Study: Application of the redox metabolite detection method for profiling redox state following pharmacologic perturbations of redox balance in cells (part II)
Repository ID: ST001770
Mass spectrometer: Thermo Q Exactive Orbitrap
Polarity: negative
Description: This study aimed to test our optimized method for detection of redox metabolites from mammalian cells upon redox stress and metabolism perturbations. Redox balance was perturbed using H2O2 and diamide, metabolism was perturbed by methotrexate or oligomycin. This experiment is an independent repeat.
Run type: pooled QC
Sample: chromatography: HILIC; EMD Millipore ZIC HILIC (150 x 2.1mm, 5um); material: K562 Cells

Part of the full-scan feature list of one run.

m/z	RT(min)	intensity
130.051	11.29	1.1e5
511.106	11.29	8.3e4
643.020	11.29	7.4e4
574.938	11.29	6.7e4
220.147	11.29	5.9e4
116.983	11.29	5.7e4
563.115	11.31	3.2e5
685.115	11.31	2.6e5
306.077	11.31	8.0e4
91.022	11.33	7.4e5
378.982	11.33	2.0e5
154.975	11.33	1.5e5
545.041	11.33	1.4e5
151.038	11.33	1.2e5
429.089	11.33	9.0e4
158.127	11.33	8.1e4
325.066	11.33	7.7e4
435.055	11.33	6.5e4
103.999	11.33	6.4e4
159.067	11.33	6.3e4
521.020	11.33	5.6e4
445.016	11.35	3.2e5
373.101	11.35	2.9e5
489.077	11.37	5.8e5
362.998	11.37	1.8e5
135.036	11.37	1.3e5
130.033	11.37	6.9e4
399.998	11.37	6.2e4
295.886	11.39	2.0e5
400.994	11.39	1.5e5
338.990	11.39	7.3e4
241.012	11.40	6.8e5
370.980	11.40	5.7e5
402.012	11.40	3.1e5
275.089	11.40	2.6e5
135.971	11.40	2.5e5
395.024	11.40	1.2e5
173.082	11.40	6.9e4
416.954	11.40	6.0e4
368.060	11.42	1.5e5
